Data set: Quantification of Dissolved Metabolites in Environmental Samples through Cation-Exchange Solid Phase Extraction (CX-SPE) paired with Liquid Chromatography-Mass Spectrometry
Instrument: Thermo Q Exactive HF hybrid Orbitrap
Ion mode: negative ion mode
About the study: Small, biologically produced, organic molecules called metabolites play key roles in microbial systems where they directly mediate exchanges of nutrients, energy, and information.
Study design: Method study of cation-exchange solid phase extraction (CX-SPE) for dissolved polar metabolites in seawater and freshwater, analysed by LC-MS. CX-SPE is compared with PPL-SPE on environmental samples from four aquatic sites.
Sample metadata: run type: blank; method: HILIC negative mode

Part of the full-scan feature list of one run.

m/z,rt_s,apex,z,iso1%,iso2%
98.035,212,8.9e4,-,-,-
128.941,212,7.3e4,-,-,-
94.040,212,6.2e4,-,-,-
227.425,212,5.5e4,-,-,-
229.145,212,5.2e4,-,-,-
138.986,212,4.7e4,-,-,-
134.054,212,4.4e4,-,-,-
226.181,212,4.1e4,-,-,-
170.046,212,3.5e4,-,-,-
214.080,213,2.3e5,-,-,-
119.024,213,9.6e4,-,-,-
151.062,213,9.2e4,-,-,-
104.024,213,8.3e4,-,-,-
212.131,213,8.2e4,-,-,-
151.051,213,5.3e4,-,-,-
94.004,213,4.6e4,-,-,-
178.073,213,4.0e4,-,-,-
145.040,213,3.9e4,-,-,-
179.093,213,3.6e4,-,-,-
160.070,213,3.6e4,-,-,-
127.075,214,3.9e4,-,-,-
211.062,214,3.6e4,-,-,-
258.921,215,6.5e4,-,-,-
265.158,215,4.8e4,-,-,-
257.240,215,4.6e4,-,-,-
125.899,216,5.6e4,-,-,-
146.046,216,5.0e4,-,-,-
386.183,216,4.3e4,-,-,-
163.006,217,4.4e4,-,-,-
141.074,218,8.0e4,-,-,-
93.017,218,3.8e4,-,-,-
134.972,219,3.9e4,-,-,-
188.939,220,8.6e4,-,-,-
167.053,221,1.1e5,-,-,-
212.133,221,6.9e4,-,-,-
226.010,221,5.8e4,-,-,-
215.082,221,4.2e4,-,-,-
112.051,221,3.8e4,-,-,-
251.105,222,4.1e4,-,-,-
261.113,222,3.6e4,-,-,-
